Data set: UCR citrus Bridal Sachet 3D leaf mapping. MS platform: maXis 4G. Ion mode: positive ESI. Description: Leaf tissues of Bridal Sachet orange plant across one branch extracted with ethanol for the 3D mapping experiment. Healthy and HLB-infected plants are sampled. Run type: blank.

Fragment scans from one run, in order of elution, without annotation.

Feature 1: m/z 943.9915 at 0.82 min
strong (>30%): 943.992
medium (5-30%): 211.099 599.856 680.409 682.822 720.203 762.713 785.978 788.914 791.215 800.338 849.916
weak (<5%): 505.746 529.734 532.676 598.741 618.812 678.921 769.964 866.750

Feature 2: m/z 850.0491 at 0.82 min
strong (>30%): 807.996 809.007
medium (5-30%): 195.095 245.939 246.930 248.910 264.991 266.926 268.908 292.923 299.925 339.975 349.979 358.932 411.958 411.995 431.933 453.956 533.992 543.960 563.961 583.973 623.194 675.982 677.011 700.870 705.741 850.038

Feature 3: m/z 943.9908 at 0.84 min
strong (>30%): 943.994
medium (5-30%): 220.903 247.933 307.056 308.180 383.924 473.819 692.236 692.820 730.752 745.686 750.735 804.168 821.597 844.314 893.259 928.944 941.974
weak (<5%): 80.943 725.636 755.594 792.708 865.765 882.635 900.517

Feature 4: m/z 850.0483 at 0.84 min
strong (>30%): 807.998
medium (5-30%): 176.007 176.986 263.934 264.935 292.919 320.916 338.903 451.954 675.987 676.985 695.821 747.817 809.005 809.997 850.044
weak (<5%): 129.051 166.963 234.929 236.958 317.936 426.739 557.797 583.988 652.721 687.949 788.037 807.722

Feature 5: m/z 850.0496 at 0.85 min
strong (>30%): 807.999
medium (5-30%): 172.989 236.957 245.940 319.929 451.952 675.968 694.005 809.002 810.001 850.047
weak (<5%): 246.923 583.969

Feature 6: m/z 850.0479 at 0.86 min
strong (>30%): 807.998
medium (5-30%): 245.931 471.975 479.950 656.004 808.996 850.041
weak (<5%): 247.010 405.013 432.937 747.953

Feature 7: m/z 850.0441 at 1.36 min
strong (>30%): 807.999
medium (5-30%): 201.951 227.914 245.931 267.000 284.024 317.937 348.970 563.968 564.005 601.769 652.949 655.972 675.974 695.989 808.996 809.069 810.014 850.043
weak (<5%): 155.979 203.034 618.845 676.063 811.019 826.573

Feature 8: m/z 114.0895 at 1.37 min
strong (>30%): 114.090
medium (5-30%): 90.948 100.944 108.958

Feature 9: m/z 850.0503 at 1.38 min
strong (>30%): 807.997
medium (5-30%): 185.943 227.913 246.918 247.902 256.964 268.888 291.937 299.922 320.910 328.961 438.932 452.935 457.971 539.833 563.961 594.888 595.789 616.673 655.692 676.000 692.640 714.238 808.276 808.871 809.010 809.984 850.043

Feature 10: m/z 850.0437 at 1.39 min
strong (>30%): 807.993
medium (5-30%): 132.988 245.936 366.979 471.963 541.967 547.757 675.979 770.890 806.199 809.005 809.996 850.049
weak (<5%): 317.935 319.941 350.948 523.976 542.903 563.973 593.771 694.025 807.910

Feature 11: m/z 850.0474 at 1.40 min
strong (>30%): 807.997
medium (5-30%): 151.992 175.986 624.823 676.005 676.992 807.942 809.016 850.054
weak (<5%): 661.214 675.440 693.881

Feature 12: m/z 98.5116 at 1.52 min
strong (>30%): 96.008
medium (5-30%): 87.003 88.024 88.950

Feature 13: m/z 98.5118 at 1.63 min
strong (>30%): 87.004 96.009
weak (<5%): 90.950

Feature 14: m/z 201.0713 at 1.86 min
strong (>30%): 201.072
medium (5-30%): 89.940 118.940 128.951 137.091 146.961 147.962 153.951 158.962 159.969 161.930 163.953 165.134 176.969

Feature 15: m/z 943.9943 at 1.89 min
strong (>30%): 943.985
medium (5-30%): 169.099 238.105 427.366 548.680 558.806 561.659 586.760 601.006 618.167 648.742 665.128 684.695 686.752 696.972 717.753 720.773 726.029 730.821 730.891 737.255 775.869 795.382 795.885 798.892 818.855 821.822 892.905

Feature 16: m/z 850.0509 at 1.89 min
strong (>30%): 807.999
medium (5-30%): 157.084 245.937 261.966 327.991 409.962 431.954 543.949 694.032 695.989 701.253 705.719 800.756 808.997 850.051
weak (<5%): 173.989 175.987 183.954 299.931 339.932 655.931 664.773 675.944 703.854 807.878 810.003 840.677

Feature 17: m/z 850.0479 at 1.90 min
strong (>30%): 808.003
medium (5-30%): 140.060 246.922 248.911 250.909 315.938 339.935 410.008 504.860 553.729 561.709 562.017 578.805 633.075 657.006 675.989 689.799 809.001 809.080 811.027
weak (<5%): 245.968 254.966 260.952 410.984 449.959 592.929 682.348 688.751

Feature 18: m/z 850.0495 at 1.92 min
strong (>30%): 808.005
medium (5-30%): 129.053 175.991 245.935 246.918 250.916 257.971 274.931 319.943 348.955 359.951 431.948 490.851 695.980 801.640 809.012 809.995 850.059
weak (<5%): 226.959 468.804 553.875 620.341 651.835 683.967 793.783 805.709 808.097 811.668

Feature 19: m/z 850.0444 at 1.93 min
strong (>30%): 808.003 850.044
medium (5-30%): 175.985 187.973 245.933 246.917 381.944 451.946 563.983 595.896 765.956 809.008 810.005
weak (<5%): 162.994 210.953 225.930 225.968 227.920 290.937 357.954 369.003 468.950 607.917 654.971 675.992 701.699 728.819 760.928

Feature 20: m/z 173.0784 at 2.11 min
strong (>30%): 173.080
medium (5-30%): 84.967 95.083 125.962 146.043 148.021 148.977 149.014 150.014 158.043
weak (<5%): 90.902

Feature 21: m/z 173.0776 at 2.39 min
strong (>30%): 150.014 173.079
medium (5-30%): 89.941 112.958 149.035 159.961 162.999 171.060
weak (<5%): 143.978

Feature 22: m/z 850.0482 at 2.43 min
strong (>30%): 808.000
medium (5-30%): 154.999 245.937 266.926 299.933 474.008 564.999 643.813 675.987 715.511 809.005 809.084 850.040
weak (<5%): 192.963 222.959 271.936 291.945 317.949 368.983 379.033 457.987 564.959 572.894 579.815 676.969 688.179 706.238 723.752

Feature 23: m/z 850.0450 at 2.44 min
strong (>30%): 808.001
medium (5-30%): 246.921 452.086 808.075 808.998 850.048
weak (<5%): 359.949 431.951 580.962

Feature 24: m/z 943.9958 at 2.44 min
strong (>30%): 944.002
medium (5-30%): 219.001 223.153 317.098 492.683 506.931 525.920 541.805 570.768 590.704 613.667 643.010 649.744 709.263 737.812 743.054 745.705 798.796 803.327 814.068 815.282 830.971 840.183 866.249 900.957 922.006

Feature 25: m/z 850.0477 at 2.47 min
strong (>30%): 807.998
medium (5-30%): 285.006 301.935 543.964 638.111 655.882 684.920 693.985 739.008 750.658 765.953 807.760 808.994 810.009 850.057
weak (<5%): 215.965 247.929 294.887 319.946 320.930 430.853 501.950 565.985 583.961 587.887 612.802 696.002 756.815

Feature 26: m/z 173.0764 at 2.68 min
strong (>30%): 173.079
medium (5-30%): 149.941 150.013 151.016

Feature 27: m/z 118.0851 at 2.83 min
strong (>30%): 118.087
medium (5-30%): 83.050 91.026 97.517 98.519
weak (<5%): 106.496

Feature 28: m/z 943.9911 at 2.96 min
strong (>30%): 943.989
medium (5-30%): 147.015 226.976 283.885 338.883 442.039 500.895 502.765 546.729 618.710 662.931 702.859 722.744 722.794 740.216 767.729 774.294 793.868 802.973 806.296 806.780 816.907 819.777 825.819 832.802 836.663 850.781 884.621

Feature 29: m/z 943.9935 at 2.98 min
strong (>30%): 943.997
medium (5-30%): 229.072 324.969 343.883 414.464 420.869 427.392 556.803 648.830 657.935 680.741 706.887 734.884 748.586 766.940 788.715 831.991 834.776 838.810 846.687
weak (<5%): 239.086 443.197 645.627 690.797 713.749 742.703 791.733 922.927

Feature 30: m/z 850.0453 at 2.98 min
strong (>30%): 807.996
medium (5-30%): 185.944 241.945 245.935 248.920 256.968 257.135 263.938 270.980 319.930 338.945 359.943 364.880 431.948 454.964 461.003 543.960 548.892 655.976 672.909 676.985 682.938 730.870 767.987 803.012 808.962 809.005 850.045

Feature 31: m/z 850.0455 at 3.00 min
strong (>30%): 808.004
medium (5-30%): 237.936 244.921 268.934 299.926 315.949 320.945 451.893 563.975 594.851 616.876 719.770 808.107 808.914 809.004 810.008 839.609 850.052
weak (<5%): 153.983 245.007 249.901 348.936 350.861 542.885 567.347 675.969 676.982 743.846

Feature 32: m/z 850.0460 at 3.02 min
strong (>30%): 807.995 809.005 850.039
medium (5-30%): 167.944 203.020 235.984 239.087 248.911 256.959 319.929 341.071 359.961 362.949 411.944 566.939 599.862 645.190 675.996 693.982 745.865 749.890 753.753
weak (<5%): 254.975 558.825 704.432 705.753 735.166 806.903

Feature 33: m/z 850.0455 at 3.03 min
strong (>30%): 808.004
medium (5-30%): 185.952 200.961 222.980 236.955 320.923 324.930 389.959 398.010 409.892 431.936 481.885 523.945 543.964 563.802 564.967 634.273 675.973 677.039 693.992 747.914 757.218 780.219 780.512 809.009 810.006 825.707 850.036

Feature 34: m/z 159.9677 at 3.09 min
strong (>30%): 108.957 113.958 146.961 159.969
medium (5-30%): 83.088 85.063 90.971 99.080 106.942 112.026 114.097 117.962 120.979 124.952 127.034 131.978 133.981 135.942 136.951 138.973 140.949 141.018 141.089 141.959 148.061 149.983 150.064 153.945

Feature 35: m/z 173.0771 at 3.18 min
strong (>30%): 173.079
medium (5-30%): 127.987 128.061 130.054 150.009 155.974 159.988 162.003 170.105
weak (<5%): 121.013 127.043

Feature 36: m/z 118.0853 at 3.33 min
strong (>30%): 118.085
medium (5-30%): 100.033
weak (<5%): 78.038

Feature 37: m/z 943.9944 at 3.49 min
strong (>30%): 943.993
medium (5-30%): 148.990 157.081 168.075 289.132 334.875 446.782 497.769 518.809 606.834 633.999 697.863 719.767 720.126 723.819 747.798 752.795 755.740 771.317 773.817 780.917 782.071 787.327 787.707 812.951 870.019 892.802 941.007

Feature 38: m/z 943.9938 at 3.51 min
strong (>30%): 943.997
medium (5-30%): 116.992 132.988 330.962 332.978 386.887 435.091 448.856 596.813 622.775 663.027 679.764 698.673 703.828 745.009 749.943 754.313 760.684 770.877 774.983 786.671 796.822 797.740 801.051 808.714 816.809 817.913 833.449

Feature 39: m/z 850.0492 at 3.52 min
strong (>30%): 807.998 809.007 850.039
medium (5-30%): 139.982 175.987 177.046 182.962 245.935 264.935 282.953 288.001 297.933 297.963 322.933 339.931 364.966 396.891 431.963 437.010 490.803 537.627 543.961 640.752 675.981 693.998 727.767 760.043 765.952

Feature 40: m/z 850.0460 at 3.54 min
strong (>30%): 807.997
medium (5-30%): 247.931 299.948 339.942 368.979 507.923 543.960 563.969 636.284 657.738 686.224 809.009 850.048
weak (<5%): 183.952 512.878 563.550 604.776 622.866 643.808 737.371

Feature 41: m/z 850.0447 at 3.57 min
strong (>30%): 808.006
medium (5-30%): 175.990 265.996 440.986 675.984 677.970 767.345 809.007 850.039
weak (<5%): 129.050 143.062 236.958 254.973 447.785 482.986 686.760 688.199 693.205 706.018 751.821 808.096

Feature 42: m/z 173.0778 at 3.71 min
strong (>30%): 173.078
medium (5-30%): 120.036 127.000 129.072 149.925 150.012 154.963

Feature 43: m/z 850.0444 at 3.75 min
strong (>30%): 808.000
medium (5-30%): 166.026 228.908 234.974 243.936 245.010 245.938 249.911 257.959 264.875 277.968 319.934 338.897 451.937 460.724 499.508 629.928 656.954 677.962 723.324 800.613 807.812 808.087 809.005 809.023 850.054
weak (<5%): 401.975 601.688

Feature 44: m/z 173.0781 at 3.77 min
strong (>30%): 173.076
medium (5-30%): 95.019 121.006 148.974 150.012 152.095

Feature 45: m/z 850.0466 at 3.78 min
strong (>30%): 807.995
medium (5-30%): 132.986 151.986 180.119 185.948 212.907 234.974 243.938 245.937 246.912 282.980 299.924 337.944 390.880 520.826 563.962 655.980 660.968 675.985 693.828 720.917 749.816 750.646 808.867 809.002 809.107 810.017 850.049

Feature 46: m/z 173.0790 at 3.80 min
strong (>30%): 150.012 173.081
medium (5-30%): 143.985 149.961 150.043

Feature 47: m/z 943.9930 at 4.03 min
strong (>30%): 943.996
medium (5-30%): 301.746 314.892 314.939 337.105 461.865 496.974 501.994 520.775 545.714 576.927 595.732 598.901 610.280 672.819 700.854 703.266 716.795 730.913 743.282 746.316 764.848 786.705 794.599 795.719 819.989 829.168 835.810

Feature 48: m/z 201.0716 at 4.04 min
strong (>30%): 201.073
medium (5-30%): 109.099 117.086 138.046 145.935 146.958 159.955 159.990 173.138 177.973
weak (<5%): 187.896

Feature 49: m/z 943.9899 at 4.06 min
strong (>30%): 943.992
medium (5-30%): 140.069 160.993 173.051 357.970 358.984 444.959 465.024 472.819 478.923 511.933 523.821 524.886 528.804 564.877 675.592 682.954 742.176 768.831 789.201 791.292 803.340 806.291 820.825 829.782 838.699 849.716 870.070

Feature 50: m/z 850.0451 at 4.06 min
strong (>30%): 807.999
medium (5-30%): 188.950 209.079 243.962 245.937 247.924 344.859 431.970 539.015 807.879 809.001
weak (<5%): 129.049 230.934 269.935 317.936 447.124 483.794 559.826 623.809 630.026 641.974 698.774 706.565 716.913

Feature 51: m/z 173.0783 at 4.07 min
strong (>30%): 150.013 173.080
medium (5-30%): 85.957 98.975 117.022 122.017 125.961 148.980 155.973 162.007 165.048
weak (<5%): 152.995
